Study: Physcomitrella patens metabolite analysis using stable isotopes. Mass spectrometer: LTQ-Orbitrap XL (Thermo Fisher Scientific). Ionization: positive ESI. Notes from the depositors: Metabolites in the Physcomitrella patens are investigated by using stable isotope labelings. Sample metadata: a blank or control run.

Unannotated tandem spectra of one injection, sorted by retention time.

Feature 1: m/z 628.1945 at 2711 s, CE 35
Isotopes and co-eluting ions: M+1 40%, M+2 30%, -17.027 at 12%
mz <- c(207.0237, 223.0602, 355.1499, 371.0409, 445.0061, 582.2141, 592.0447, 592.7842, 609.4319, 610.3292)
intensity <- c(167, 296, 664, 1000, 465, 128, 225, 404, 292, 285)

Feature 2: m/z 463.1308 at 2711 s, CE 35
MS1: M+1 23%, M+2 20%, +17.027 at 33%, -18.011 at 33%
mz <- c(193.1067, 194.0484, 195.1564, 206.9975, 208.1223, 209.1482, 381.2296, 399.2620, 444.9043, 445.6534)
intensity <- c(563, 428, 231, 398, 391, 247, 126, 154, 1000, 126)

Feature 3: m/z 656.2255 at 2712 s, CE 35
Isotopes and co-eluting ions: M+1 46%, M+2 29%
mz <- c(207.1617, 223.1031, 267.1396, 355.0650, 356.2332, 371.0201, 371.9778, 444.9229, 445.9941, 592.7806)
intensity <- c(112, 228, 78, 521, 112, 1000, 137, 322, 99, 178)

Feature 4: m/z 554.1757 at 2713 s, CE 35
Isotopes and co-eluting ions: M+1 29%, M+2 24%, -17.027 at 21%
mz <- c(355.1307, 371.0003, 491.0926, 502.9883, 508.4909, 509.1860, 518.7299, 535.5087, 536.3084, 537.0211)
intensity <- c(79, 1000, 163, 93, 171, 224, 310, 322, 691, 160)

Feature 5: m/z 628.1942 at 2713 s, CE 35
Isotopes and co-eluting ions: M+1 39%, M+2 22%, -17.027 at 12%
mz <- c(207.1079, 223.1699, 266.9514, 355.1588, 370.9749, 444.8987, 581.4964, 592.2915, 593.0374, 609.9018)
intensity <- c(179, 255, 74, 422, 1000, 390, 82, 321, 250, 297)

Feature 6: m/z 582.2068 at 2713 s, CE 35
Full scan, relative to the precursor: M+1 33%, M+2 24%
mz <- c(207.1915, 223.0731, 355.1496, 370.9730, 518.8552)
intensity <- c(22, 48, 126, 1000, 126)

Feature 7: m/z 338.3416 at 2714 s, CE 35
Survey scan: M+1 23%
mz <- c(111.0914, 135.1169, 163.1532, 177.1469, 212.2692, 226.2659, 268.2638, 296.1362, 303.3260, 321.2418)
intensity <- c(44, 41, 46, 44, 51, 55, 61, 54, 698, 1000)

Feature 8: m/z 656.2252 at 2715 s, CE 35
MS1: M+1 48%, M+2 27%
mz <- c(207.1426, 223.0649, 267.0858, 355.0471, 356.0706, 370.9427, 371.9681, 444.9011, 445.9465, 592.6946)
intensity <- c(120, 234, 111, 515, 120, 1000, 166, 394, 93, 175)

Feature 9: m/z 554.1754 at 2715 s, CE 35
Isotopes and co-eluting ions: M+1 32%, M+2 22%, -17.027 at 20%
mz <- c(370.9861, 473.3164, 491.3404, 508.5024, 509.2729, 517.2528, 518.5974, 534.9195, 535.6869, 536.6287)
intensity <- c(1000, 95, 171, 103, 258, 59, 289, 138, 385, 376)

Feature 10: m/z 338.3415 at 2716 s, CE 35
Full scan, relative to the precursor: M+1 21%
mz <- c(111.1378, 135.1701, 177.2036, 184.2054, 212.2635, 240.2498, 282.2994, 296.0948, 303.3099, 321.2860)
intensity <- c(45, 61, 45, 45, 42, 64, 55, 64, 656, 1000)

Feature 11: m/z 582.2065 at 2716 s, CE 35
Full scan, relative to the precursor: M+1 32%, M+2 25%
mz <- c(207.1590, 223.1050, 281.2148, 296.9491, 355.2018, 370.9861, 445.0137, 518.8653, 536.1888)
intensity <- c(21, 37, 28, 25, 139, 1000, 24, 130, 38)

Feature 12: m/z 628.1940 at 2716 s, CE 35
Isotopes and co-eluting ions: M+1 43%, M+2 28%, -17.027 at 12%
mz <- c(207.1459, 223.1171, 355.1003, 370.2818, 371.0791, 444.9161, 591.8892, 592.6230, 609.4590, 610.4926)
intensity <- c(281, 446, 408, 151, 1000, 419, 93, 483, 230, 211)

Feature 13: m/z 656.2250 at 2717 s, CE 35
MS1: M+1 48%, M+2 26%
mz <- c(207.1839, 223.0800, 267.0157, 355.1436, 356.1860, 371.0236, 371.9279, 444.9344, 446.0622, 592.6542)
intensity <- c(146, 277, 100, 517, 151, 1000, 221, 420, 120, 201)

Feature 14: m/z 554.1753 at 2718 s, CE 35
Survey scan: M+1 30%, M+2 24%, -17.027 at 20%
mz <- c(354.8905, 371.0407, 490.7693, 508.7329, 510.5425, 518.5321, 535.0118, 535.6357, 536.3220, 537.1859)
intensity <- c(110, 1000, 147, 102, 58, 279, 110, 220, 582, 79)

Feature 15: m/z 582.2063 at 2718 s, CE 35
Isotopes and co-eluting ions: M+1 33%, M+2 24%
mz <- c(223.1082, 281.1267, 296.8599, 355.1534, 370.9344, 518.3094, 518.9707)
intensity <- c(31, 23, 28, 178, 1000, 22, 115)

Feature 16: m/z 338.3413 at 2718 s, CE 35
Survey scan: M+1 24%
mz <- c(135.1643, 163.1928, 170.1282, 177.2115, 212.2307, 226.2585, 254.3038, 268.2868, 282.2726, 321.2712)
intensity <- c(46, 42, 37, 48, 60, 56, 55, 66, 46, 1000)

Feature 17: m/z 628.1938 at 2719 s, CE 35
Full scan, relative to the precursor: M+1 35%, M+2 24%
mz <- c(207.0397, 223.0726, 355.0917, 371.0672, 444.8749, 546.6071, 592.3650, 593.0017, 609.6921, 610.5732)
intensity <- c(134, 297, 482, 1000, 296, 81, 267, 128, 200, 135)

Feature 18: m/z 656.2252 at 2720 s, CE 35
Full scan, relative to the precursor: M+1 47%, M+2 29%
mz <- c(207.0673, 223.0671, 355.1504, 356.1171, 371.0161, 372.0291, 429.0227, 444.9735, 445.9319, 592.5920)
intensity <- c(144, 247, 529, 113, 1000, 181, 83, 385, 130, 149)

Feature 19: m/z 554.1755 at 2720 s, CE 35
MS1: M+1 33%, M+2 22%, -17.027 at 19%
mz <- c(327.0975, 355.1210, 370.3191, 371.0440, 491.4504, 508.4232, 509.4670, 518.7744, 535.4592, 536.3233)
intensity <- c(64, 68, 127, 1000, 62, 137, 103, 191, 375, 404)

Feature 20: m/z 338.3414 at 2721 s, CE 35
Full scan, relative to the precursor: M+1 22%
mz <- c(111.1193, 135.1240, 149.1767, 184.1361, 191.2149, 240.2377, 282.3459, 296.2100, 303.3160, 321.2971)
intensity <- c(40, 49, 41, 34, 38, 62, 58, 29, 657, 1000)

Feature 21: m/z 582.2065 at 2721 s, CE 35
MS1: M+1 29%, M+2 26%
mz <- c(223.0616, 355.0760, 371.0555, 444.9599, 519.0207, 535.9406)
intensity <- c(36, 188, 1000, 23, 106, 24)

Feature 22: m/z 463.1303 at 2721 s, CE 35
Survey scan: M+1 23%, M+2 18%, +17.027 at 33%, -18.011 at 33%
mz <- c(193.0834, 194.0756, 195.1620, 207.0826, 208.0946, 209.1674, 371.0190, 399.0592, 444.5159, 445.1295)
intensity <- c(917, 831, 331, 528, 579, 555, 368, 297, 568, 1000)

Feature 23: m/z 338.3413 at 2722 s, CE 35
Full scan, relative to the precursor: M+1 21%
mz <- c(149.1209, 240.2552, 254.2871, 268.3148, 295.1681, 296.2242, 303.3328, 318.9639, 321.2659, 322.3189)
intensity <- c(59, 69, 80, 63, 83, 61, 705, 60, 1000, 165)

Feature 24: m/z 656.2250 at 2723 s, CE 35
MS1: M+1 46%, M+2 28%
mz <- c(207.0057, 223.0314, 267.0826, 281.2010, 296.9707, 355.0405, 371.0205, 428.9295, 444.9759, 592.8155)
intensity <- c(137, 263, 105, 57, 80, 549, 1000, 71, 436, 104)

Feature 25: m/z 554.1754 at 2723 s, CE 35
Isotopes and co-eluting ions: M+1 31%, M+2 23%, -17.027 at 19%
mz <- c(355.1838, 371.0565, 490.2935, 491.1851, 507.9034, 509.3114, 518.8030, 526.2794, 535.2806, 536.2001)
intensity <- c(73, 1000, 179, 180, 49, 48, 148, 60, 244, 788)

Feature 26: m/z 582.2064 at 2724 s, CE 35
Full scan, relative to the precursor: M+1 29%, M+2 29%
mz <- c(207.1434, 223.0791, 281.0579, 355.1558, 370.9413, 444.9449, 518.8588, 536.1307)
intensity <- c(21, 35, 25, 173, 1000, 23, 157, 25)

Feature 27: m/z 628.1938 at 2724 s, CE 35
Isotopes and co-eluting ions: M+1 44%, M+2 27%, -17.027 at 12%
mz <- c(207.1662, 223.0977, 267.1323, 355.1099, 371.0864, 428.6922, 444.9418, 592.8007, 609.4653, 610.2236)
intensity <- c(168, 268, 135, 519, 1000, 85, 414, 412, 251, 113)

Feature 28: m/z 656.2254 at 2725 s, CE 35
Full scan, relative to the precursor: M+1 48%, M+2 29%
mz <- c(207.0819, 223.1131, 267.1586, 281.0968, 296.9501, 355.1057, 370.9348, 429.0636, 445.0981, 592.4872)
intensity <- c(99, 242, 95, 53, 76, 642, 1000, 62, 405, 136)

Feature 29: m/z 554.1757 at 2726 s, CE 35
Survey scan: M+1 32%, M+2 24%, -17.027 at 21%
mz <- c(371.0891, 435.1762, 491.2236, 507.4129, 509.2809, 518.2922, 518.9289, 535.4507, 536.1422, 537.1246)
intensity <- c(1000, 143, 84, 89, 165, 110, 251, 146, 534, 146)

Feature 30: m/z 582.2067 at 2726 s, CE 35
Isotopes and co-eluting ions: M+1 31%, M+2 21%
mz <- c(223.1084, 281.0952, 355.1265, 370.9679, 518.8182, 536.0135)
intensity <- c(41, 22, 181, 1000, 148, 32)

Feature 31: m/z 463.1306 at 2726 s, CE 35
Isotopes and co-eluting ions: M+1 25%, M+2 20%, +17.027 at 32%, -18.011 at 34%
mz <- c(193.0228, 194.1848, 195.0908, 207.0000, 209.2343, 211.0959, 399.1989, 400.1803, 417.0755, 444.9903)
intensity <- c(359, 338, 347, 320, 322, 84, 246, 138, 288, 1000)

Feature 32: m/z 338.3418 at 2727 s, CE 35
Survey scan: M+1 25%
mz <- c(135.1410, 198.1454, 226.2564, 254.2382, 282.2917, 295.1159, 303.3123, 304.2862, 321.2997, 322.2854)
intensity <- c(47, 68, 53, 63, 64, 89, 663, 160, 1000, 202)

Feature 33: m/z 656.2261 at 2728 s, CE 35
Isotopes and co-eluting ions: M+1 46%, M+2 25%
mz <- c(207.0910, 223.2077, 266.9729, 281.1534, 296.9347, 355.1093, 370.9691, 429.0906, 444.9407, 592.7359)
intensity <- c(114, 179, 87, 56, 59, 567, 1000, 84, 404, 157)

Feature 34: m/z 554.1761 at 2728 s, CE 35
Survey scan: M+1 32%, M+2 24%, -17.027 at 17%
mz <- c(327.2140, 355.1901, 371.0647, 445.4150, 490.9624, 507.8737, 518.4729, 519.1658, 535.8978, 536.6099)
intensity <- c(95, 51, 1000, 49, 89, 112, 262, 195, 540, 241)

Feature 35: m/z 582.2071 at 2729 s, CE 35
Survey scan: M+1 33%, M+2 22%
mz <- c(207.1216, 223.0638, 355.0575, 371.0583, 518.8767, 563.7918)
intensity <- c(22, 36, 206, 1000, 122, 21)

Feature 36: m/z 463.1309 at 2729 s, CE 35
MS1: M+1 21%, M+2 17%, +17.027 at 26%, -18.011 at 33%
mz <- c(193.0889, 194.0688, 195.0437, 207.1153, 208.1030, 209.1534, 399.1605, 417.0986, 444.3478, 445.0309)
intensity <- c(992, 790, 265, 437, 441, 329, 184, 362, 242, 1000)

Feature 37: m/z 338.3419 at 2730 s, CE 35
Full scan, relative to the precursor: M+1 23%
mz <- c(149.1794, 212.2233, 226.1704, 240.2975, 254.2508, 295.1923, 303.3599, 304.3624, 321.2878, 322.3987)
intensity <- c(53, 72, 58, 84, 82, 55, 715, 125, 1000, 219)

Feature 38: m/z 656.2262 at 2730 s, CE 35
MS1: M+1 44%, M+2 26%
mz <- c(207.1962, 223.1138, 267.0639, 281.1307, 297.0872, 355.1606, 370.9609, 428.9860, 444.9905, 592.6199)
intensity <- c(154, 264, 118, 62, 46, 513, 1000, 81, 427, 114)

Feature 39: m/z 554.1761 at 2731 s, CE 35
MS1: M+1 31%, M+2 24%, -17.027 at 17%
mz <- c(354.9370, 370.4025, 371.0148, 473.0843, 491.3279, 509.1542, 518.7183, 535.5025, 536.4191, 544.7735)
intensity <- c(220, 192, 1000, 250, 142, 214, 575, 680, 768, 191)

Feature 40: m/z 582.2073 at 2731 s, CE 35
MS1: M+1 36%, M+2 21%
mz <- c(207.1919, 223.0535, 281.1171, 297.0596, 355.1570, 370.9269, 518.4000, 519.0292, 536.0706, 563.5168)
intensity <- c(24, 37, 25, 21, 161, 1000, 33, 91, 27, 22)

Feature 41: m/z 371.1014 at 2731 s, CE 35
mz <- c(355.0847)
intensity <- c(1000)

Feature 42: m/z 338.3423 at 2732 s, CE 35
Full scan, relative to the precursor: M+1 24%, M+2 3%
mz <- c(149.1913, 163.1441, 212.2148, 254.1943, 268.2313, 295.0052, 303.3679, 304.3723, 321.2827, 322.3497)
intensity <- c(58, 62, 67, 84, 61, 60, 770, 184, 1000, 215)

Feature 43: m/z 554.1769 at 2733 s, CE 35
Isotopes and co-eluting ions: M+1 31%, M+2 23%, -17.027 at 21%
mz <- c(354.9925, 370.9929, 491.3563, 508.9426, 517.5120, 518.4855, 519.1787, 535.3398, 536.1463, 536.8930)
intensity <- c(100, 1000, 148, 324, 165, 477, 155, 354, 436, 343)

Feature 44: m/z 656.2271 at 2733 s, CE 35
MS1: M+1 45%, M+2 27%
mz <- c(207.1520, 223.1880, 267.1013, 281.1000, 297.0235, 355.0400, 370.9521, 429.0099, 444.9764, 592.6816)
intensity <- c(144, 174, 120, 57, 53, 545, 1000, 59, 387, 131)

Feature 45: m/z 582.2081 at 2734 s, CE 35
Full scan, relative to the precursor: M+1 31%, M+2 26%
mz <- c(207.1559, 223.1906, 296.9133, 355.2097, 371.0031, 518.8835, 536.1497)
intensity <- c(25, 47, 21, 122, 1000, 118, 28)

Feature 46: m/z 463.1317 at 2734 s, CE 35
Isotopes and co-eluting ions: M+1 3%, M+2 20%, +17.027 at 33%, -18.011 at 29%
mz <- c(193.1340, 194.1771, 195.1165, 207.0100, 208.1669, 209.0836, 210.0361, 399.2851, 444.4027, 445.1703)
intensity <- c(720, 763, 416, 749, 655, 232, 288, 344, 292, 1000)

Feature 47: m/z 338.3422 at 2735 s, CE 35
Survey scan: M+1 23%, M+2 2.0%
mz <- c(149.1306, 226.2632, 240.2856, 254.2735, 268.2902, 282.2856, 295.2099, 303.3494, 321.2522, 322.3403)
intensity <- c(70, 60, 75, 58, 66, 56, 55, 707, 1000, 210)

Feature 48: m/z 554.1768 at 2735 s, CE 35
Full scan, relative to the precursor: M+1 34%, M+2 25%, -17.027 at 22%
mz <- c(371.0321, 473.3571, 491.2127, 508.0874, 509.1902, 518.7316, 534.9105, 535.5984, 536.2289, 536.9143)
intensity <- c(1000, 170, 203, 111, 246, 721, 200, 346, 602, 197)

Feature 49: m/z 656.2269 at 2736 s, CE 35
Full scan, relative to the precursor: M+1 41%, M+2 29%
mz <- c(207.1063, 223.0432, 267.1600, 281.1570, 355.1428, 371.0093, 428.9885, 444.9171, 592.5204, 637.3625)
intensity <- c(124, 229, 102, 56, 573, 1000, 120, 416, 112, 47)

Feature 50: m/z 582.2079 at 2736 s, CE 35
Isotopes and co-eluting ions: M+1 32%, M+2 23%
mz <- c(207.1198, 223.1731, 355.0746, 370.9957, 518.9099)
intensity <- c(26, 47, 145, 1000, 88)

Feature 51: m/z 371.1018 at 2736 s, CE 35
mz <- c(355.0561)
intensity <- c(1000)

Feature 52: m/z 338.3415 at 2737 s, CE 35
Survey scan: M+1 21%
mz <- c(149.1303, 163.1630, 177.2289, 198.0892, 282.3259, 295.1546, 296.2660, 303.3798, 321.2889, 322.3095)
intensity <- c(64, 60, 56, 54, 48, 53, 56, 697, 1000, 272)

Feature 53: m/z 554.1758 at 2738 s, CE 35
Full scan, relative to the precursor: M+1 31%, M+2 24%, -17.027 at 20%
mz <- c(355.1255, 371.0765, 491.3953, 508.4085, 509.1669, 518.3289, 519.0826, 533.7697, 535.4456, 536.2548)
intensity <- c(87, 1000, 69, 69, 92, 145, 228, 88, 356, 254)

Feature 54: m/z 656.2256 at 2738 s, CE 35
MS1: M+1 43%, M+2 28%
mz <- c(207.1888, 223.1657, 267.0817, 281.2144, 296.9591, 355.1492, 371.0028, 429.0287, 445.1108, 592.5303)
intensity <- c(172, 256, 146, 66, 66, 615, 1000, 76, 376, 198)

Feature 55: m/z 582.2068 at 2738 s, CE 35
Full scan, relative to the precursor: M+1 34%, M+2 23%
mz <- c(207.1034, 223.1632, 355.0760, 370.8942, 518.4179, 519.0934)
intensity <- c(31, 47, 151, 1000, 36, 107)

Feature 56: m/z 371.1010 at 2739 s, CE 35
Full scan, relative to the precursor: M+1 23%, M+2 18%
mz <- c(355.0872)
intensity <- c(1000)

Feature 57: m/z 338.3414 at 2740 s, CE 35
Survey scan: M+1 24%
mz <- c(135.1705, 198.2232, 205.0869, 226.2873, 240.2498, 254.2812, 282.2810, 303.3035, 321.2831, 322.2879)
intensity <- c(49, 44, 43, 68, 63, 65, 49, 666, 1000, 175)

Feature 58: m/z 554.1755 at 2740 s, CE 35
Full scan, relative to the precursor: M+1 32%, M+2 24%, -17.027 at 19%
mz <- c(284.2677, 355.0969, 371.0250, 491.2573, 508.6010, 515.8419, 518.5897, 519.2143, 535.7770, 536.4803)
intensity <- c(62, 103, 1000, 281, 163, 81, 229, 98, 697, 525)

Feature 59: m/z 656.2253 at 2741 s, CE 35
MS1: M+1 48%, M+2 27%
mz <- c(207.0994, 223.1210, 267.1297, 281.0721, 355.0474, 371.0038, 428.9847, 444.9460, 592.6599, 637.6666)
intensity <- c(223, 274, 130, 73, 564, 1000, 88, 494, 221, 92)

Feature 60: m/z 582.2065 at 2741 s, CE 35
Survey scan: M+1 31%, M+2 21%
mz <- c(207.1655, 223.1505, 281.1270, 355.1537, 370.9383, 518.7966, 535.9951)
intensity <- c(24, 45, 29, 167, 1000, 111, 26)

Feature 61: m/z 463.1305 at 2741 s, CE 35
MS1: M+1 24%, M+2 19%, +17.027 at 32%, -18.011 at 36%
mz <- c(192.0865, 193.0548, 194.1784, 195.1041, 207.1281, 208.0720, 209.1263, 399.1320, 400.0141, 445.0045)
intensity <- c(141, 458, 502, 327, 392, 332, 408, 294, 161, 1000)

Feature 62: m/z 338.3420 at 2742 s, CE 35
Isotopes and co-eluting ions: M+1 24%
mz <- c(135.0752, 163.1813, 212.2209, 226.2489, 254.2488, 268.3041, 295.1059, 303.3440, 321.3011, 322.3342)
intensity <- c(48, 54, 54, 56, 94, 70, 49, 694, 1000, 235)

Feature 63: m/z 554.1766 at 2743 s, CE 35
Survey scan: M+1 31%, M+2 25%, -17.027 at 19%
mz <- c(355.1202, 371.0408, 473.3044, 490.7029, 491.4568, 509.2100, 519.0764, 535.7004, 536.4378, 537.4471)
intensity <- c(89, 1000, 108, 182, 96, 117, 348, 533, 483, 80)

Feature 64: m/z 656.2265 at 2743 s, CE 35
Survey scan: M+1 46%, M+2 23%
mz <- c(207.1746, 223.1781, 267.0987, 281.1011, 355.0792, 370.9271, 429.0312, 444.9081, 592.7997, 637.3253)
intensity <- c(105, 228, 111, 56, 538, 1000, 80, 378, 134, 44)

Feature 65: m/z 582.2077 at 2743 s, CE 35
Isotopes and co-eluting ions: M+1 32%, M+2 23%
mz <- c(207.1563, 223.1461, 281.1713, 355.1106, 371.0446, 445.0781, 518.2559, 518.9167)
intensity <- c(25, 45, 21, 155, 1000, 23, 24, 128)

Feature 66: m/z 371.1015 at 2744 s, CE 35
mz <- c(355.0661)
intensity <- c(1000)

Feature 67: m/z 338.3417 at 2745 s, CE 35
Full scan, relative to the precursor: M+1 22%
mz <- c(163.1976, 212.2481, 226.2852, 254.2121, 295.1592, 296.2122, 303.3183, 304.3452, 321.2814, 322.3942)
intensity <- c(69, 64, 63, 60, 50, 41, 683, 141, 1000, 209)

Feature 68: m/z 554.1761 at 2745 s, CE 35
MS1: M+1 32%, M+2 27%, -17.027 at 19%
mz <- c(355.2199, 371.0526, 491.2857, 507.5271, 508.2588, 509.2969, 518.4069, 519.1436, 535.9536, 536.6981)
intensity <- c(129, 1000, 223, 64, 130, 112, 115, 132, 812, 204)

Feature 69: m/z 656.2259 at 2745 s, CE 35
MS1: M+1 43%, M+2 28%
mz <- c(207.2045, 223.1575, 267.1301, 297.1346, 355.1350, 370.8870, 429.1564, 445.0465, 592.4481, 637.2729)
intensity <- c(150, 235, 112, 70, 636, 1000, 100, 414, 118, 74)

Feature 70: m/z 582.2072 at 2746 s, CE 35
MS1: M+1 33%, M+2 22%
mz <- c(223.1267, 281.1562, 355.1514, 371.0731, 445.0435, 518.8553)
intensity <- c(41, 21, 180, 1000, 26, 128)

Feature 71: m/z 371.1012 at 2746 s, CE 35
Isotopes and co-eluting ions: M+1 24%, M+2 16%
mz <- c(355.0944)
intensity <- c(1000)

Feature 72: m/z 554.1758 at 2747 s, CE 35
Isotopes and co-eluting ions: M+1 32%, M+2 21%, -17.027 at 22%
mz <- c(371.0011, 472.8123, 473.4214, 490.4929, 508.2957, 509.1415, 518.6332, 535.1013, 535.7134, 536.3215)
intensity <- c(1000, 76, 130, 95, 83, 83, 239, 182, 145, 650)

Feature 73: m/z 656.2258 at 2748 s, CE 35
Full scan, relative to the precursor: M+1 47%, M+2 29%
mz <- c(207.1360, 223.1593, 267.0737, 281.1517, 355.0646, 371.0621, 429.0460, 444.9307, 592.6184, 637.5505)
intensity <- c(94, 167, 89, 62, 438, 1000, 48, 326, 134, 77)

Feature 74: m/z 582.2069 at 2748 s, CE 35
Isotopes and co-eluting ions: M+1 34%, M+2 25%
mz <- c(223.0945, 355.0672, 370.9271, 518.7693, 536.2924)
intensity <- c(35, 133, 1000, 115, 21)

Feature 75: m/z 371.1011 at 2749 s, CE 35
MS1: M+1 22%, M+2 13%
mz <- c(355.0629)
intensity <- c(1000)

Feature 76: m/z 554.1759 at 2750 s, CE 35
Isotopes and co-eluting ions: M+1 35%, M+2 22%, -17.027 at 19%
mz <- c(355.0777, 371.1157, 491.1503, 507.5190, 509.3375, 518.6804, 535.4594, 536.2498, 537.1860, 545.1879)
intensity <- c(66, 1000, 113, 90, 62, 414, 260, 661, 60, 77)

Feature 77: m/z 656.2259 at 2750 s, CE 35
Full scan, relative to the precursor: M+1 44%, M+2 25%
mz <- c(207.1264, 223.1642, 267.1310, 281.1193, 355.1782, 371.1476, 428.9976, 444.9182, 592.8021, 637.5650)
intensity <- c(127, 300, 134, 76, 643, 1000, 101, 442, 199, 101)

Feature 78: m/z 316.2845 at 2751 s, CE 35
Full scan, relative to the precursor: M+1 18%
mz <- c(106.0924, 274.8987, 298.3122)
intensity <- c(1000, 27, 216)

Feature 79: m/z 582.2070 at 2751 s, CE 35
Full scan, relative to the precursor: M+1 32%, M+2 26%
mz <- c(223.1147, 355.0246, 370.9638, 445.0263, 518.8713)
intensity <- c(47, 146, 1000, 26, 120)

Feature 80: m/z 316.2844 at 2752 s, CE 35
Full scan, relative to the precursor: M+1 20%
mz <- c(106.1061, 255.3097, 274.9708, 298.2767)
intensity <- c(1000, 710, 21, 189)

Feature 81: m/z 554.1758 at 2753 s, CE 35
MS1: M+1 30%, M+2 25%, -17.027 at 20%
mz <- c(355.2573, 371.1033, 490.2785, 491.2897, 508.2366, 509.2767, 518.5476, 535.2350, 536.0609, 536.7073)
intensity <- c(76, 1000, 72, 56, 104, 242, 144, 285, 410, 220)

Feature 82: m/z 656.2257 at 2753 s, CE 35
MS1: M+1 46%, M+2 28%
mz <- c(207.1296, 223.1482, 267.1274, 355.0830, 370.4100, 371.0857, 429.0402, 444.4741, 445.1188, 592.5866)
intensity <- c(153, 266, 115, 672, 89, 1000, 100, 98, 384, 218)

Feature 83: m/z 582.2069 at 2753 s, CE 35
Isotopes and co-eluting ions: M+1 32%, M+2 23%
mz <- c(207.0731, 223.1757, 281.1176, 355.1002, 371.0600, 518.8461)
intensity <- c(29, 45, 21, 167, 1000, 128)

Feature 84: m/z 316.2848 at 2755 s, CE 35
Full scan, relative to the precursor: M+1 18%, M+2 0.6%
mz <- c(106.0948, 275.0402, 298.3159)
intensity <- c(1000, 21, 209)

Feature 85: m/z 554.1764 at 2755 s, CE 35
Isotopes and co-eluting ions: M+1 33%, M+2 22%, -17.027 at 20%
mz <- c(371.0287, 473.4481, 491.2348, 507.9450, 508.9819, 509.6539, 518.5506, 533.7714, 535.3041, 536.3243)
intensity <- c(1000, 59, 85, 98, 140, 92, 322, 75, 253, 642)

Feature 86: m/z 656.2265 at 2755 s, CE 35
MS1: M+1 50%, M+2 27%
mz <- c(207.1305, 223.1626, 267.0818, 297.0120, 355.1347, 370.4377, 371.0893, 429.1772, 445.0393, 592.4677)
intensity <- c(116, 251, 118, 70, 628, 94, 1000, 67, 420, 147)

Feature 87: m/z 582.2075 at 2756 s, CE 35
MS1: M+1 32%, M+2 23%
mz <- c(207.0474, 223.1019, 281.1641, 355.1932, 370.9478, 444.9741, 518.7515, 535.9434)
intensity <- c(31, 42, 22, 147, 1000, 24, 113, 20)

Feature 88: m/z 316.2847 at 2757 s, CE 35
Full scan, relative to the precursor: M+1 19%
mz <- c(106.0786, 255.2880, 298.3366)
intensity <- c(1000, 682, 173)

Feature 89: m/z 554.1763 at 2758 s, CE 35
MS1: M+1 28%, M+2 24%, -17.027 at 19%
mz <- c(283.2662, 340.2688, 370.3891, 371.0769, 508.7744, 517.7715, 518.3833, 519.0001, 535.5319, 536.4395)
intensity <- c(123, 114, 107, 1000, 258, 112, 165, 226, 566, 479)

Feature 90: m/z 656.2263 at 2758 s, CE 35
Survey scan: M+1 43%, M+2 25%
mz <- c(207.0865, 223.0154, 267.0930, 355.1376, 371.0283, 428.9301, 444.9395, 591.9326, 592.7683, 637.5362)
intensity <- c(128, 240, 119, 615, 1000, 101, 409, 47, 141, 90)

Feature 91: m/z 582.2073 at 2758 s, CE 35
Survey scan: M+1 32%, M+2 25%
mz <- c(223.0103, 281.1877, 297.1093, 355.0615, 370.9355, 518.9739, 536.1659)
intensity <- c(43, 25, 24, 149, 1000, 108, 23)

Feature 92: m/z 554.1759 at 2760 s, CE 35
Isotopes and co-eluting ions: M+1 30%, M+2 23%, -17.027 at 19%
mz <- c(340.4156, 355.1013, 371.1067, 490.7165, 491.5218, 508.1727, 518.2360, 518.9722, 535.4234, 536.4176)
intensity <- c(124, 141, 1000, 165, 132, 179, 203, 170, 283, 741)

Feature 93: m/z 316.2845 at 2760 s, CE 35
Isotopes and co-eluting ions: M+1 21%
mz <- c(106.1177, 255.3062, 271.1650, 274.7590, 298.2762)
intensity <- c(1000, 727, 21, 58, 234)

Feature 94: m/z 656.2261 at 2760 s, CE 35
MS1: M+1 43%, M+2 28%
mz <- c(207.1782, 223.2052, 267.1504, 296.9471, 355.0215, 370.9911, 429.1874, 445.0359, 592.7712, 637.4581)
intensity <- c(104, 254, 117, 79, 552, 1000, 79, 412, 139, 91)

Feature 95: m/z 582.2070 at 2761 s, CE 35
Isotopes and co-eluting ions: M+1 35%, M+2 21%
mz <- c(207.1514, 223.0675, 355.0648, 370.9572, 444.9365, 518.7875)
intensity <- c(26, 36, 153, 1000, 24, 137)

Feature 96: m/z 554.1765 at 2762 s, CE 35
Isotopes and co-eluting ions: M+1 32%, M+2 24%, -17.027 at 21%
mz <- c(355.1757, 370.9928, 473.0385, 491.3074, 507.2962, 509.2125, 518.9334, 534.8049, 535.6808, 536.4048)
intensity <- c(96, 1000, 97, 193, 71, 193, 296, 202, 458, 307)

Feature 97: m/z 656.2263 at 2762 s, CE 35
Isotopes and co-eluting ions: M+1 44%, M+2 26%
mz <- c(207.1785, 223.1819, 267.0648, 281.1989, 296.8619, 355.1280, 370.9512, 428.9077, 445.0240, 592.5703)
intensity <- c(98, 210, 101, 66, 72, 471, 1000, 102, 369, 121)

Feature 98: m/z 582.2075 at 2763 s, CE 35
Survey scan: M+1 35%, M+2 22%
mz <- c(207.0849, 223.1468, 281.0139, 355.0707, 370.9489, 518.9644, 536.4312)
intensity <- c(22, 32, 43, 149, 1000, 110, 24)

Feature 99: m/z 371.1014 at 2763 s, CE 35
mz <- c(355.0712)
intensity <- c(1000)

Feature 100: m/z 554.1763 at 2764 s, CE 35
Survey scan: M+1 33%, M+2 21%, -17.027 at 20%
mz <- c(370.9984, 388.3780, 490.4809, 491.3427, 508.4517, 509.1591, 518.6564, 519.2665, 535.9600, 536.6205)
intensity <- c(1000, 92, 137, 163, 114, 304, 356, 101, 522, 457)

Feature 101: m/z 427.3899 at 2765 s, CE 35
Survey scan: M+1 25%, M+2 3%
mz <- c(324.3762)
intensity <- c(1000)

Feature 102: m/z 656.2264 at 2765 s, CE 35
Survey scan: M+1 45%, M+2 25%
mz <- c(207.1278, 223.1233, 267.0746, 281.0774, 355.1607, 371.0149, 429.0813, 444.8859, 592.2534, 592.9783)
intensity <- c(141, 257, 110, 63, 641, 1000, 117, 374, 73, 138)

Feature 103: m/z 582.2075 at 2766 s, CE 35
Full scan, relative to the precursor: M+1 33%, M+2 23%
mz <- c(223.1045, 296.9735, 355.1169, 371.1419, 445.0369, 502.9203, 518.8947, 536.1781)
intensity <- c(59, 23, 191, 1000, 20, 21, 154, 22)

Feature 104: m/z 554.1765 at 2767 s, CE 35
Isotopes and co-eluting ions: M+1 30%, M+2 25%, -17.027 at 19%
mz <- c(355.2490, 371.0904, 491.2991, 509.2069, 518.4257, 519.0993, 524.8765, 535.5609, 536.3416, 537.0830)
intensity <- c(57, 1000, 78, 74, 95, 218, 41, 350, 240, 60)

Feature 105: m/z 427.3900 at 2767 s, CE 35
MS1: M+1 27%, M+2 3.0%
mz <- c(324.3782)
intensity <- c(1000)

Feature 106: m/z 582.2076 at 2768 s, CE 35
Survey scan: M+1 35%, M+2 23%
mz <- c(207.1129, 223.1561, 355.1478, 371.0054, 444.9926, 518.7506, 536.4248)
intensity <- c(27, 47, 152, 1000, 26, 121, 21)

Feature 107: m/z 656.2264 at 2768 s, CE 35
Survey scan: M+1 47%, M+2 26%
mz <- c(207.1472, 223.1032, 267.1255, 355.1055, 370.9899, 429.1084, 444.3683, 445.0228, 592.5928, 637.5538)
intensity <- c(141, 262, 88, 553, 1000, 107, 58, 377, 194, 63)

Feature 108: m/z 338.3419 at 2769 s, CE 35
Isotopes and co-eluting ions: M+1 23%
mz <- c(123.0585, 149.1668, 226.1764, 240.2988, 254.2645, 268.3342, 282.3145, 303.3111, 321.2667, 322.3212)
intensity <- c(39, 61, 70, 86, 75, 68, 63, 724, 1000, 241)

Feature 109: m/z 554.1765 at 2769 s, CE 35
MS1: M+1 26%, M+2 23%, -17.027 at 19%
mz <- c(335.2060, 371.0481, 491.1911, 508.3671, 509.1876, 517.5677, 518.7759, 535.5683, 536.4162, 537.4304)
intensity <- c(72, 1000, 96, 227, 137, 119, 265, 464, 276, 88)

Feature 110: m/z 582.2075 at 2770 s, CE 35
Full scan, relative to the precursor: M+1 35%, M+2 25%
mz <- c(223.1955, 281.1363, 355.0615, 371.0646, 444.9633, 518.1760, 518.8429)
intensity <- c(49, 20, 120, 1000, 21, 22, 120)

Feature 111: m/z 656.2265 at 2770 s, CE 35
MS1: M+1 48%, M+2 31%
mz <- c(207.1846, 223.1527, 267.1668, 355.1003, 371.0461, 428.9268, 445.0089, 592.2077, 592.8896, 637.5424)
intensity <- c(229, 254, 103, 652, 1000, 124, 402, 126, 143, 101)

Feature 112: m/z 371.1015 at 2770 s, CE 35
mz <- c(355.0446)
intensity <- c(1000)

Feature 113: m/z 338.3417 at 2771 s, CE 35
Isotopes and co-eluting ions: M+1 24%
mz <- c(123.1099, 135.1086, 149.1200, 191.2188, 240.2870, 268.2905, 303.3313, 304.3703, 321.2812, 322.3821)
intensity <- c(36, 36, 66, 36, 80, 62, 652, 155, 1000, 175)

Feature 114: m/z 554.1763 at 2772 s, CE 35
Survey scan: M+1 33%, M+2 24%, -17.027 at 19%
mz <- c(355.0457, 371.0714, 388.4514, 473.0411, 491.3869, 509.2867, 518.8577, 535.3125, 536.0286, 536.6464)
intensity <- c(62, 1000, 66, 98, 307, 156, 346, 227, 316, 376)

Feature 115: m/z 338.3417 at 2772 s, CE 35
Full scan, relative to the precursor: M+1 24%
mz <- c(149.1400, 178.2071, 226.2243, 241.2810, 255.2843, 297.2245, 303.3334, 304.3533, 321.2663, 322.3199)
intensity <- c(36, 32, 33, 38, 56, 45, 52, 723, 160, 1000)

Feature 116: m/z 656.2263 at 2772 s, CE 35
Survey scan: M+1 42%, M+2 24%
mz <- c(207.0063, 223.0679, 266.9785, 355.0731, 370.9709, 429.1081, 444.8850, 592.6406, 637.3601, 638.4141)
intensity <- c(123, 300, 90, 613, 1000, 75, 383, 189, 80, 64)

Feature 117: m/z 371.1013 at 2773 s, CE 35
mz <- c(355.1109)
intensity <- c(1000)

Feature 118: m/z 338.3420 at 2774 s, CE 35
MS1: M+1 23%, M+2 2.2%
mz <- c(198.1687, 212.2172, 240.2394, 254.2110, 268.3344, 282.2705, 303.3641, 304.3288, 321.3568, 322.3472)
intensity <- c(63, 62, 66, 75, 68, 65, 701, 147, 1000, 217)
